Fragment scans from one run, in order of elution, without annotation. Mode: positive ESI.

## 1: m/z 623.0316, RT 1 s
m/z 540.0058[999]; 623.0322[995]; 477.9898[443]; 558.0162[369]; 393.9691[279]; 475.9949[260]; 455.9873[243]; 413.9777[170]; 415.9710[155]; 331.9519[127]

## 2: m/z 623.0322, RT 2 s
m/z 540.0061[999]; 623.0307[956]; 477.9889[404]; 558.0168[348]; 393.9706[239]; 455.9875[218]; 475.9917[218]; 415.9721[184]; 413.9763[144]; 331.9538[139]

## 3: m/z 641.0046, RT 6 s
m/z 602.0355[999]; 581.9970[147]; 399.7614[134]; 603.0148[117]; 320.9985[104]

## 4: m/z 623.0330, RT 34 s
m/z 540.0066[999]; 623.0319[826]; 477.9915[367]; 558.0188[296]; 475.9932[249]; 393.9687[206]; 455.9882[201]; 413.9771[145]; 415.9734[140]; 331.9537[122]

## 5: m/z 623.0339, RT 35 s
m/z 623.0312[999]; 540.0054[950]; 477.9893[380]; 558.0170[364]; 475.9937[239]; 393.9699[233]; 455.9877[219]; 413.9760[163]; 541.0078[131]; 331.9541[125]

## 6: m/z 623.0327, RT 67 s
m/z 540.0058[999]; 623.0325[860]; 477.9901[373]; 558.0163[314]; 475.9943[244]; 455.9853[204]; 393.9713[195]; 413.9739[147]; 415.9719[140]; 541.0084[135]

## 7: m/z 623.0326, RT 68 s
m/z 540.0050[999]; 623.0320[999]; 477.9883[414]; 558.0178[365]; 393.9688[240]; 475.9945[233]; 455.9870[198]; 413.9762[157]; 415.9734[128]; 331.9510[123]

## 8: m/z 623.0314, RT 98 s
m/z 540.0058[999]; 623.0317[891]; 477.9873[408]; 558.0164[336]; 393.9697[245]; 475.9933[238]; 455.9838[211]; 413.9781[159]; 415.9703[148]; 331.9547[128]

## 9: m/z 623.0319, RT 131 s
m/z 540.0060[999]; 623.0309[847]; 477.9886[422]; 558.0164[326]; 393.9696[224]; 475.9916[221]; 455.9857[218]; 413.9740[165]; 541.0078[133]; 415.9733[130]

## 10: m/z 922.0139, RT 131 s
m/z 922.0120[999]; 789.9996[26]; 677.9865[24]; 789.9622[14]; 565.9460[11]; 677.9294[10]; 419.9008[8]; 523.7800[8]

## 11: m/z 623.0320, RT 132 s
m/z 540.0057[999]; 623.0323[846]; 477.9883[400]; 558.0179[337]; 475.9936[249]; 393.9695[231]; 455.9879[206]; 413.9760[162]; 415.9731[139]; 331.9545[137]

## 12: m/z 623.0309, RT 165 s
m/z 540.0052[999]; 623.0304[963]; 477.9897[421]; 558.0174[350]; 393.9703[245]; 475.9919[244]; 455.9873[228]; 415.9719[160]; 413.9752[142]; 331.9539[130]

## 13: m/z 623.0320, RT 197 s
m/z 540.0056[999]; 623.0325[880]; 477.9889[398]; 558.0157[336]; 475.9934[252]; 393.9704[223]; 455.9879[207]; 413.9774[159]; 415.9712[138]; 331.9523[120]

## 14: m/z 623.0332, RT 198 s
m/z 540.0062[999]; 623.0322[876]; 477.9886[431]; 558.0160[342]; 393.9706[238]; 475.9913[221]; 455.9873[208]; 413.9781[182]; 415.9741[153]; 331.9535[130]

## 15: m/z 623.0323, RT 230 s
m/z 540.0062[999]; 623.0313[900]; 477.9901[408]; 558.0163[345]; 393.9689[236]; 475.9926[224]; 455.9880[205]; 413.9751[161]; 415.9716[160]; 541.0110[133]

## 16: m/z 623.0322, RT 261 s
m/z 540.0062[999]; 623.0317[988]; 477.9896[427]; 558.0179[357]; 475.9938[251]; 455.9836[190]; 393.9693[176]; 413.9786[167]; 415.9672[137]; 331.9526[137]

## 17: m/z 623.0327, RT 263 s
m/z 540.0067[999]; 623.0308[971]; 477.9888[430]; 558.0169[365]; 475.9963[257]; 393.9712[251]; 455.9862[219]; 415.9707[168]; 413.9745[156]; 331.9503[138]

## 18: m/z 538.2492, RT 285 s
m/z 538.2498[999]; 520.2425[155]; 521.2471[102]; 502.2510[70]; 147.9987[61]; 503.2372[60]; 329.0763[48]; 395.8487[42]; 431.8140[41]

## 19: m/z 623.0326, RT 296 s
m/z 540.0073[999]; 623.0319[957]; 477.9877[375]; 558.0181[371]; 475.9929[221]; 393.9683[219]; 455.9879[213]; 415.9704[142]; 541.0078[135]; 331.9532[129]

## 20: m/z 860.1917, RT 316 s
m/z 239.1624[999]; 644.0153[342]; 241.0655[213]; 643.9724[172]; 181.0466[91]; 240.1590[80]; 239.0954[76]; 645.0141[69]; 847.7279[56]; 220.1308[55]

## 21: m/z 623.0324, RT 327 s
m/z 540.0060[999]; 623.0330[829]; 558.0148[352]; 477.9888[340]; 393.9670[224]; 475.9966[216]; 455.9862[190]; 541.0052[137]; 413.9743[130]; 331.9522[111]

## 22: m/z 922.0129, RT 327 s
m/z 922.0130[999]; 677.9736[48]; 789.9677[27]; 199.0576[23]; 789.9101[23]; 337.2158[22]; 301.1375[22]; 629.8148[22]; 366.8799[19]; 565.9572[19]

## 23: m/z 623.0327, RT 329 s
m/z 540.0057[999]; 623.0322[880]; 477.9889[385]; 558.0130[303]; 475.9947[235]; 393.9701[223]; 455.9874[183]; 415.9729[168]; 413.9793[139]; 541.0048[133]

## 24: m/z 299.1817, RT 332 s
m/z 299.1805[999]; 253.1713[114]; 254.1829[101]; 244.2011[66]

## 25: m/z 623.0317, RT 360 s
m/z 540.0044[999]; 623.0320[929]; 477.9889[410]; 558.0151[292]; 393.9695[287]; 475.9978[221]; 455.9826[168]; 413.9811[161]; 415.9739[142]; 541.0071[139]

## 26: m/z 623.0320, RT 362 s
m/z 623.0336[999]; 540.0034[942]; 477.9894[430]; 558.0210[380]; 393.9684[273]; 475.9944[256]; 455.9912[221]; 415.9721[186]; 413.9726[168]; 541.0110[145]

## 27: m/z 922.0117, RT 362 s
m/z 922.0085[999]; 301.1360[39]; 644.0291[36]; 789.9940[34]; 463.2108[32]; 380.8565[29]; 789.9053[28]; 804.5389[27]

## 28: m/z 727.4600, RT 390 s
m/z 184.0727[999]; 727.4596[742]; 184.0391[116]; 667.4885[109]; 542.4951[78]; 666.4888[71]; 543.4833[70]; 146.9770[51]; 622.8467[36]; 666.3946[35]

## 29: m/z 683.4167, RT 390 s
m/z 158.9640[999]; 233.9159[841]; 622.0380[682]; 267.0047[658]; 123.0666[633]; 301.1476[633]; 275.0018[591]; 247.2233[583]; 349.0641[566]

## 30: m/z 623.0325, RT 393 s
m/z 540.0070[999]; 623.0311[915]; 558.0157[362]; 477.9890[340]; 393.9727[258]; 475.9957[243]; 455.9871[215]; 413.9801[135]; 541.0026[133]; 331.9487[119]

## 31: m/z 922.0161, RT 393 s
m/z 922.0169[999]; 301.1371[545]; 302.1374[51]; 789.9891[46]; 189.0148[43]; 146.9707[43]; 643.9962[40]

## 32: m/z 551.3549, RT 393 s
m/z 551.3475[999]; 184.0800[94]; 195.0165[79]; 255.1227[63]; 184.0511[60]; 240.0939[60]; 534.2178[60]; 282.8721[54]; 126.0676[53]; 461.2589[52]

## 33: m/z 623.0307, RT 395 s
m/z 540.0049[999]; 623.0339[886]; 477.9888[393]; 393.9690[311]; 558.0182[310]; 475.9897[216]; 455.9893[199]; 541.0123[154]; 415.9698[142]; 331.9521[122]

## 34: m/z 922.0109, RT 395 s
m/z 922.0135[999]; 301.1401[284]; 302.1435[102]; 301.0928[95]; 789.9958[62]; 643.9837[52]; 789.7408[43]; 184.0613[40]; 569.4493[39]; 199.0579[36]

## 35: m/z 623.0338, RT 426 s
m/z 540.0077[999]; 623.0289[790]; 558.0169[332]; 477.9862[325]; 475.9892[237]; 393.9737[172]; 455.9882[159]; 415.9723[153]; 331.9535[127]; 541.0125[125]

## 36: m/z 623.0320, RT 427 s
m/z 540.0058[999]; 623.0325[896]; 477.9852[391]; 558.0187[386]; 393.9692[315]; 475.9904[276]; 455.9856[208]; 331.9547[186]; 541.0084[168]; 415.9717[166]

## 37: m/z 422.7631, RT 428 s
m/z 367.1935[999]; 368.1938[183]; 365.1945[128]; 331.2120[100]; 163.0090[84]; 181.0262[78]; 184.0671[67]; 175.0266[66]; 419.2548[59]; 362.2075[59]

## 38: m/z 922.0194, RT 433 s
m/z 922.0156[999]; 301.1343[167]; 146.9777[82]; 646.4400[67]; 804.5658[55]; 828.5497[54]; 325.9959[52]; 784.4996[51]; 805.5073[51]; 245.2280[49]

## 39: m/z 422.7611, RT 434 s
m/z 367.1951[999]; 368.2009[327]; 331.2148[142]; 419.2708[138]; 184.0705[105]; 163.0091[74]; 385.1955[64]; 361.2152[61]; 181.0330[59]; 124.9985[53]

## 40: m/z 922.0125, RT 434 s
m/z 922.0083[999]; 645.4886[89]; 146.9840[67]; 778.5195[60]; 784.5056[60]; 301.1469[57]; 184.0702[55]; 828.5507[51]; 667.4830[46]; 302.1448[43]

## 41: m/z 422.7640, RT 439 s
m/z 367.1891[999]; 368.2002[238]; 163.0125[164]; 253.0702[155]; 419.2520[116]; 385.1858[98]; 124.9988[82]; 386.2012[75]; 184.0675[73]; 420.2520[69]

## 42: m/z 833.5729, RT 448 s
m/z 184.0728[999]; 146.9812[175]; 646.4938[115]; 770.4791[93]; 647.4852[66]; 212.1087[49]; 624.5048[42]; 185.0773[40]; 830.5591[39]; 645.4835[32]

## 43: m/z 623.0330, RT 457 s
m/z 540.0049[999]; 623.0348[877]; 477.9905[415]; 558.0153[317]; 393.9685[259]; 476.0004[257]; 455.9885[216]; 415.9682[154]; 331.9529[143]; 457.9815[107]

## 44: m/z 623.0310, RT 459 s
m/z 540.0057[999]; 623.0336[806]; 477.9883[345]; 558.0166[326]; 475.9965[285]; 393.9724[257]; 455.9854[197]; 415.9677[170]; 413.9802[159]; 331.9512[123]

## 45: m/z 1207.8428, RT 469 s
m/z 804.5579[999]; 828.5494[549]; 805.5529[520]; 184.0719[348]; 829.5557[245]; 806.5729[235]; 807.5590[169]; 805.4736[166]; 830.5576[145]; 745.4902[141]

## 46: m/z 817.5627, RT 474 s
m/z 184.0732[999]; 804.5514[197]; 805.5392[128]; 621.4893[105]; 769.4854[98]; 645.4902[84]; 745.4760[83]; 146.9797[74]; 806.5710[55]; 622.4885[53]

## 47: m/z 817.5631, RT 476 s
m/z 184.0729[999]; 146.9811[223]; 645.4860[117]; 621.4888[104]; 622.4773[72]; 185.0733[70]; 804.5568[61]; 647.4796[56]; 745.4772[51]; 769.4694[47]

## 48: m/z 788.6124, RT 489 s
m/z 184.0721[999]; 185.0759[105]; 651.5312[102]; 186.0770[39]; 146.9795[37]; 212.1022[26]

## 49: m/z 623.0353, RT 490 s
m/z 540.0053[999]; 623.0354[760]; 477.9920[383]; 558.0134[374]; 475.9925[255]; 393.9728[214]; 331.9516[195]; 455.9874[192]; 415.9820[148]; 413.9517[136]

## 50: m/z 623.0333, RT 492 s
m/z 623.0320[999]; 540.0042[894]; 558.0148[456]; 477.9862[393]; 331.9548[249]; 455.9832[234]; 393.9725[212]; 475.9978[180]; 413.9718[177]; 415.9752[142]

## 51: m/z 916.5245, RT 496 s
m/z 780.5436[999]; 146.9804[807]; 721.4861[479]; 597.4794[441]; 781.5728[333]; 598.4899[255]; 722.4869[247]; 575.4984[203]; 782.5441[168]; 721.3987[136]

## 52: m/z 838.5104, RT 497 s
m/z 184.0730[999]; 146.9828[301]; 780.5533[264]; 721.4778[152]; 597.4885[126]; 722.4866[108]; 781.5651[96]; 185.0777[81]; 781.5176[81]; 575.4980[70]

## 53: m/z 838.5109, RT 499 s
m/z 184.0732[999]; 146.9808[380]; 780.5491[263]; 597.4871[187]; 721.4789[125]; 781.5621[121]; 836.5178[75]; 722.4833[70]; 212.1057[64]; 184.0286[49]

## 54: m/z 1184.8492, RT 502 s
m/z 780.5543[999]; 781.5488[430]; 184.0722[426]; 804.5596[211]; 830.5591[189]; 828.5513[128]; 782.5288[121]; 806.5724[119]; 805.5400[118]; 781.4720[109]

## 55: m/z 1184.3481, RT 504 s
m/z 780.5497[999]; 184.0724[875]; 781.5572[533]; 782.5577[346]; 804.5447[320]; 721.4785[229]; 597.4802[194]; 146.9842[181]; 806.5814[170]; 722.4750[155]

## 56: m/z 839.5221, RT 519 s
m/z 184.0728[999]; 146.9809[652]; 780.5551[574]; 721.4752[479]; 597.4787[422]; 598.4854[229]; 781.5417[216]; 185.0790[173]; 722.4843[141]; 575.5064[140]

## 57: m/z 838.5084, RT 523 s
m/z 184.0723[999]; 780.5516[644]; 146.9814[507]; 597.4822[313]; 721.4870[285]; 781.5675[250]; 722.4823[153]; 780.4373[142]; 836.5117[134]; 575.5030[126]

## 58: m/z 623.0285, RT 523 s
m/z 623.0299[999]; 540.0043[745]; 477.9869[303]; 415.9739[249]; 393.9695[208]; 455.9820[208]; 475.9887[199]; 558.0241[199]; 541.0170[179]; 413.9662[175]

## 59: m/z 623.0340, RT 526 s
m/z 540.0016[999]; 623.0317[701]; 558.0159[352]; 455.9901[333]; 477.9906[295]; 393.9724[253]; 476.0027[240]; 541.0107[146]; 331.9503[144]; 415.9743[143]

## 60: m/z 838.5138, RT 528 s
m/z 184.0732[999]; 146.9829[565]; 780.5565[548]; 721.4827[418]; 597.4895[274]; 780.5001[174]; 781.5530[147]; 598.4857[136]; 782.5206[130]; 185.0777[120]

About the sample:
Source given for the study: animalia
MS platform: maXis
Preparation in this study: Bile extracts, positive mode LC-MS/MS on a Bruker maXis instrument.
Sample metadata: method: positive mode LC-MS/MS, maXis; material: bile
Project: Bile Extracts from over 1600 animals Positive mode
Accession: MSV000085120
